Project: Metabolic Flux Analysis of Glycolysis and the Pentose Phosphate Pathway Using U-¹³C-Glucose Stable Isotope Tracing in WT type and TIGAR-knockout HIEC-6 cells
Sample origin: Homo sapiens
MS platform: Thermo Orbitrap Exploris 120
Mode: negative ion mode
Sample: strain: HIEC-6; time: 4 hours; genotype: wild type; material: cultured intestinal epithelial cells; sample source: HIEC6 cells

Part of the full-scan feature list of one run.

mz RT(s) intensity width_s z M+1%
238.9128 322 4.4e5 3 - -
248.9689 322 1.1e6 4 1 8
247.9711 322 6.1e5 4 - -
177.9031 322 3.4e5 3 - -
78.9590 322 2.2e5 9 - -
236.0152 322 1.6e5 4 - -
272.8832 322 1.2e6 16 - -
236.9528 322 9.6e5 12 - -
132.9002 322 4.0e5 2 - -
137.8919 322 2.9e5 18 - -
225.0993 322 1.8e5 3 - -
117.9287 323 1.7e6 12 - -
176.8953 323 9.4e5 4 - -
135.8948 323 8.5e5 1 - -
114.9341 323 8.0e5 4 - -
128.0354 323 6.0e5 2 - -
203.0231 323 3.1e5 4 - -
249.9665 323 2.2e5 4 - -
177.8953 323 1.6e5 12 - -
192.9114 323 1.1e6 12 - -
176.8955 323 9.0e5 2 - -
196.9044 323 3.1e5 12 1 22
273.8831 323 2.9e5 9 - -
96.9696 323 1.6e5 4 - -
176.8953 325 7.2e5 3 - -
387.0262 325 1.8e5 11 - -
158.9391 325 1.3e6 1 - -
203.0230 325 3.2e5 3 - -
174.0408 326 2.0e5 2 - -
135.8948 326 8.1e5 3 - -
345.1415 326 1.5e5 3 - -
158.9391 326 1.2e6 2 - -
168.9894 326 3.4e5 4 - -
283.0286 327 1.6e5 10 - -
135.8948 327 7.2e5 1 - -
203.0231 327 2.9e5 7 - -
223.0200 327 1.9e5 11 - -
398.9819 327 1.6e5 11 - -
135.8948 328 7.0e5 2 - -
188.0565 328 3.5e5 2 - -
128.0354 328 2.7e5 7 1 7
116.9725 329 4.1e5 9 - -
481.9827 329 3.4e5 9 - -
235.9789 329 2.2e5 17 - -
211.9292 329 2.7e5 11 - -
305.0231 329 2.6e5 11 1 10
78.9590 329 2.6e5 5 - -
399.9796 329 2.3e5 10 - -
323.1460 329 2.1e5 9 - -
168.9893 329 3.6e5 4 - -
480.9850 329 2.3e5 9 - -
176.8953 330 7.8e5 5 - -
216.8538 330 1.8e6 2 - -
114.0197 330 2.8e5 2 - -
238.9688 330 2.3e5 18 - -
130.0510 330 3.1e5 2 1 7
273.9661 330 1.9e5 2 - -
73.0295 331 1.3e6 1 - -
190.9859 331 3.0e5 1 - -
119.0260 331 1.7e5 1 - -
176.8955 331 6.1e5 3 - -
99.0088 332 3.3e5 2 - -
236.9713 332 1.4e6 3 - -
317.9768 332 2.7e5 11 - -
174.0164 332 2.0e5 2 - -
216.9446 332 6.2e5 2 - -
135.8948 332 8.3e5 2 - -
96.9696 333 6.6e5 2 - -
316.8901 333 2.5e5 4 - -
78.9590 333 5.2e5 3 - -
732.0408 333 2.6e5 3 1 26
639.0473 333 1.7e5 2 2 64
661.9940 333 4.4e5 2 - -
114.9493 333 4.0e5 4 - -
273.9418 333 1.9e5 2 - -
656.0585 333 1.7e5 3 - -
611.0910 334 1.4e6 2 - -
214.8593 334 1.1e6 2 - -
634.0763 334 1.1e6 2 1 17
302.5335 334 7.0e5 2 2 18
705.9998 334 6.1e5 1 1 28
199.8510 334 6.1e5 2 - -
650.0379 334 5.5e5 3 1 20
617.1111 334 5.1e5 2 1 18
268.9160 334 4.3e5 1 - -
111.0200 334 4.1e5 3 - -
662.9920 334 4.0e5 3 1 39
178.8843 334 3.9e5 1 - -
269.9316 334 3.1e5 2 - -
744.9955 334 3.0e5 3 1 43
494.0471 334 3.0e5 2 1 20
634.5337 334 2.8e5 2 - -
305.5436 334 2.6e5 2 - -
563.0688 334 2.5e5 2 1 20
631.0663 334 2.3e5 2 2 46
743.9972 334 2.0e5 3 - -
727.9815 334 1.9e5 2 1 27
222.9016 334 1.8e5 1 - -
480.1835 334 1.8e5 3 1 24
645.5246 334 1.7e5 2 2 61
712.0193 334 1.7e5 1 - -
364.9676 334 1.6e5 1 - -
156.9446 334 1.6e5 3 - -
634.0341 334 1.6e5 2 1 56
135.8948 334 1.0e6 2 - -
180.9000 334 1.0e6 1 - -
78.9590 334 7.6e5 2 - -
179.8921 334 7.0e5 1 - -
218.8519 334 5.8e5 2 1 13
349.9034 334 4.8e5 2 1 19
193.9033 334 4.6e5 1 - -
132.9002 334 4.4e5 5 - -
197.8950 334 2.5e5 1 - -
197.9027 334 2.3e5 2 - -
801.0643 334 1.9e5 2 - -
270.9228 334 1.9e5 1 - -
648.5345 334 1.7e5 1 2 45
181.9001 334 1.6e5 1 - -
96.9696 334 1.5e6 2 - -
159.9392 334 3.6e5 4 1 12
172.0008 334 3.2e5 2 - -
710.0612 334 2.9e5 3 - -
399.9733 334 1.8e5 1 - -
644.0307 334 1.6e5 3 - -
117.9287 335 1.4e6 1 - -
190.9860 335 2.6e5 8 - -
240.8707 335 1.6e5 7 - -
168.9893 335 3.5e5 7 - -
300.0490 335 4.8e5 2 1 12
117.9287 336 1.4e6 4 - -
114.9341 336 6.8e5 8 - -
137.8919 336 3.3e5 9 - -
176.8953 336 7.4e5 3 - -
274.1045 336 1.6e5 2 - -
135.8948 337 8.5e5 1 - -
305.0231 337 1.9e5 4 - -
236.9713 337 1.4e6 4 - -
399.9797 337 1.8e5 4 1 15
480.9850 337 2.1e5 3 - -
192.9114 337 8.8e5 2 - -
481.9828 337 2.8e5 4 - -
174.0408 337 1.8e5 2 - -
78.9590 338 3.9e5 1 - -
118.9695 338 1.5e5 4 - -
135.8948 338 8.1e5 2 - -
176.8953 338 6.7e5 1 - -
214.8594 339 1.6e6 1 - -
218.8520 339 8.1e5 1 - -
199.8510 339 7.4e5 1 - -
178.8442 339 1.9e5 4 - -
215.8595 339 1.9e5 1 - -
200.8512 339 1.8e5 1 - -
147.0299 339 1.5e5 2 - -
178.9404 339 9.3e5 1 - -
213.9083 339 7.0e5 2 - -
254.9134 339 5.6e5 1 - -
168.9894 339 3.9e5 16 - -
168.9206 339 3.1e5 12 - -
180.8999 339 3.0e5 1 - -
195.9922 339 2.5e5 2 - -
446.8200 339 1.5e6 8 - -
331.8305 339 4.6e5 5 - -
267.9621 339 2.4e5 7 - -
196.8855 339 2.3e5 1 - -
349.8409 340 1.3e6 5 - -
333.0593 340 7.3e5 2 - -
544.7969 340 3.1e5 5 - -
667.7171 340 3.1e5 4 - -
168.9899 340 2.8e5 1 - -
130.0874 340 2.7e5 1 - -
608.8361 340 2.4e5 4 - -
634.7452 340 2.3e5 5 - -
521.9834 340 2.3e5 3 - -
278.8843 340 1.9e5 3 - -
348.8431 340 1.2e6 7 - -
296.8948 340 7.6e5 6 - -
160.9297 340 4.8e5 4 - -
232.9025 340 4.4e5 2 - -
607.0106 340 2.3e5 7 - -
488.8773 340 1.3e6 4 - -
434.8642 340 1.1e6 9 - -
80.9633 340 8.7e5 4 - -
350.8385 340 5.6e5 3 - -
782.8080 340 2.3e5 3 - -
458.8099 340 2.0e5 6 - -
300.9091 340 1.8e5 2 - -
218.9327 340 1.7e5 3 - -
252.8617 340 1.5e5 9 - -
412.8697 341 7.1e5 4 - -
586.8540 341 6.6e5 4 - -
318.9198 341 3.7e5 5 - -
259.8585 341 3.2e5 7 - -
618.7856 341 2.2e5 4 - -
388.8215 341 2.0e5 2 - -
300.8661 341 1.7e5 8 - -
412.8822 341 9.8e5 7 - -
258.8507 341 9.8e5 6 - -
298.8584 341 4.5e5 5 - -
654.7637 341 3.1e5 2 - -
196.9507 341 7.8e5 4 - -
684.8309 341 4.0e5 4 - -
251.8641 341 2.5e5 6 - -
196.9241 341 1.9e5 4 - -
676.7457 341 1.9e5 4 - -
398.8861 342 1.4e6 5 - -
196.8889 342 9.2e5 4 - -
448.8154 342 6.5e5 7 - -
202.9324 342 5.1e5 5 - -
260.9391 342 4.3e5 6 - -
534.8049 342 4.2e5 4 - -
134.0473 342 3.8e5 4 - -
330.8794 342 3.7e5 5 - -
706.8128 342 3.3e5 4 - -
180.8886 342 3.2e5 5 - -
420.8683 342 2.3e5 4 - -
804.7900 342 2.2e5 5 - -
79.9633 342 1.9e5 3 - -
470.7970 342 1.9e5 2 - -
610.7997 342 3.6e5 4 - -
510.8592 342 3.3e5 6 - -
274.8668 342 2.5e5 6 - -
259.8508 342 2.4e5 3 - -
336.8875 342 1.0e6 10 - -
556.7865 342 4.6e5 5 - -
277.8613 342 4.3e5 7 - -
397.8897 342 3.2e5 4 - -
474.8127 342 2.0e5 4 - -
607.0007 342 2.0e5 3 - -
554.7789 342 1.7e5 3 - -
546.7918 342 1.7e5 2 - -
652.7558 342 1.6e5 1 - -
120.0316 342 3.3e5 15 - -
188.9533 342 2.4e5 2 - -
762.7325 343 1.9e5 6 - -
174.9470 343 8.9e5 3 - -
254.9133 343 8.1e5 3 - -
532.8411 343 7.2e5 8 - -
318.8768 343 5.1e5 12 - -
234.0287 343 4.1e5 1 - -
374.9108 343 3.6e5 7 - -
338.9887 343 3.1e5 11 - -
728.7946 343 2.3e5 6 - -
237.9024 343 1.7e5 3 - -
642.7739 343 1.6e5 5 - -
548.8156 343 1.5e5 2 - -
176.8899 343 1.1e6 6 - -
180.8827 343 8.2e5 5 - -
152.9864 343 4.8e5 3 - -
330.8326 343 2.4e5 4 - -
356.8615 343 2.2e5 2 - -
585.0766 343 2.1e5 2 - -
296.8695 343 2.0e5 2 - -
535.0374 343 7.7e5 2 - -
402.9949 343 3.2e5 2 - -
193.0265 343 2.1e5 7 - -
220.9313 343 1.9e5 2 - -
166.9751 343 1.6e5 2 - -
250.8663 344 4.7e5 4 - -
540.0538 344 1.9e5 2 - -
93.0207 344 1.7e5 4 - -
80.9652 344 1.6e5 2 - -
566.7789 344 5.1e5 5 - -
180.8999 344 4.2e5 6 - -
99.9257 344 1.8e5 1 - -
630.8181 345 3.5e5 8 - -
613.1401 345 1.1e6 2 - -
616.1503 345 4.6e5 2 1 30
388.0651 345 3.8e5 2 - -
169.9852 345 1.9e5 7 - -
469.7999 345 8.3e5 7 - -
290.0883 345 2.0e5 2 - -
236.0444 345 4.7e5 2 - -
212.9105 345 3.9e5 24 - -
665.7539 345 2.1e5 2 1 60
391.0751 345 2.1e5 2 - -
342.9932 345 2.0e5 3 - -
750.7768 345 1.8e5 5 - -
686.7375 345 1.8e5 5 - -
567.7767 346 5.9e5 5 - -
664.7559 346 2.9e5 6 - -
366.9908 346 2.0e5 4 - -
641.0909 346 1.9e5 3 - -
196.8900 346 7.4e5 2 - -
468.8019 346 5.3e5 10 - -
456.8463 346 3.5e5 6 - -
687.7358 346 2.1e5 5 - -
98.9491 346 1.8e5 4 - -
554.8231 346 3.9e5 5 - -
588.7609 346 2.2e5 5 - -
130.0874 346 2.1e5 25 - -
169.9185 346 1.9e5 1 - -
378.8749 346 1.7e5 6 - -
784.7147 346 1.7e5 4 - -
217.8539 346 1.5e6 2 - -
158.9391 346 5.1e5 3 - -
336.8281 346 3.2e5 4 - -
265.1480 346 2.8e5 9 - -
262.8145 347 2.6e5 5 - -
195.9922 347 6.9e5 3 - -
589.7586 347 3.5e5 4 - -
135.8948 347 3.0e5 3 - -
247.0322 347 2.6e5 2 - -
323.0286 347 2.2e5 2 - -
402.9950 347 1.6e6 2 1 12
570.0651 347 1.4e6 2 - -
576.0847 347 1.3e6 2 1 16
691.0268 347 8.9e5 2 1 16
567.0367 347 4.5e5 2 - -
354.8385 347 4.3e5 5 1 17
713.0089 347 2.1e5 2 - -
99.9257 347 2.1e5 2 - -
823.9395 347 2.0e5 2 - -
789.0041 347 1.9e5 2 - -
575.0812 347 1.8e5 2 - -
685.0065 347 1.8e5 2 - -
810.9858 347 1.5e5 1 - -
569.0520 348 1.4e6 2 - -
563.0324 348 2.5e5 2 - -
197.8998 348 2.0e5 1 - -
89.0244 348 1.9e5 76 - -
158.9391 348 7.8e5 2 - -
168.9813 348 7.2e5 3 - -
593.0497 348 4.3e5 2 - -
670.9932 348 2.7e5 2 - -
568.0588 348 1.6e5 2 - -
427.0258 348 1.7e5 4 - -
210.0078 348 8.4e5 1 - -
85.0043 348 1.8e5 22 - -
210.0286 349 9.7e5 1 - -
141.0170 349 9.3e5 1 - -
195.9922 349 8.0e5 1 - -
276.8152 349 6.7e5 5 1 12
191.0197 349 4.5e5 4 1 13
645.9000 349 1.8e5 2 - -
426.0222 349 1.4e6 4 - -
136.8920 349 1.3e6 1 - -
271.9261 349 1.0e6 3 1 12
196.8893 349 4.8e5 5 - -
201.0255 349 4.4e5 11 - -
525.9410 349 2.3e5 2 - -
299.8187 349 2.2e5 6 - -
345.0089 349 1.7e6 11 - -
427.9642 349 4.2e5 2 - -
329.9874 349 3.8e5 2 - -
309.9539 349 2.7e5 2 - -
192.0180 349 2.7e5 2 - -
547.9232 349 2.3e5 3 - -
363.9251 349 2.1e5 2 - -
519.0415 349 1.9e5 1 - -
302.9400 349 1.8e5 5 - -
232.0106 349 1.8e5 2 - -
362.9522 349 1.8e5 2 - -
80.9652 349 1.7e5 2 - -
639.0004 349 1.6e5 2 - -
210.0078 349 1.7e6 1 1 6
265.0426 349 1.1e6 2 - -
308.0055 349 4.3e5 2 - -
421.0645 349 4.2e5 2 - -
166.0180 349 2.8e5 2 - -
541.0232 349 2.2e5 2 - -
120.9809 349 1.9e5 2 - -
289.9950 349 1.5e5 1 - -
431.0389 349 1.5e5 4 - -
191.0198 350 5.6e5 4 1 10
196.8899 350 5.0e5 1 - -
193.0265 350 2.7e5 4 - -
179.8920 350 2.3e5 5 - -
266.9462 350 1.9e5 2 - -
358.9478 350 1.7e5 2 - -
199.8510 350 6.9e5 5 - -
336.8782 350 1.6e5 11 - -
128.0353 351 2.4e5 33 - -
318.8677 351 1.7e5 4 - -
243.0285 351 2.0e5 2 - -
342.9536 351 6.0e5 2 1 11
278.9918 351 2.8e5 2 - -
259.9706 351 1.6e5 3 - -
140.0119 351 9.8e5 2 - -
117.9287 352 7.6e5 1 - -
275.8722 352 2.7e5 5 - -
176.8952 352 2.3e5 2 - -
112.0517 352 1.6e5 27 - -
445.0532 352 1.5e6 2 1 13
176.9360 352 1.1e6 1 - -
274.8723 352 1.5e6 8 - -
136.8919 352 1.4e6 1 - -
198.8933 352 1.3e6 4 - -
198.9178 352 4.6e5 1 - -
256.8617 352 3.4e5 8 - -
277.8206 352 1.7e5 11 - -
467.0912 352 3.8e5 2 1 18
256.0133 352 1.9e5 2 - -
141.0170 353 1.1e6 7 - -
176.9360 353 8.1e5 2 - -
135.8948 353 6.7e5 2 - -
352.8496 353 1.6e5 7 1 28
85.0295 353 3.9e5 1 - -
165.0193 353 3.8e5 2 1 9
130.0227 353 2.6e5 1 - -
236.9713 353 1.2e6 12 - -
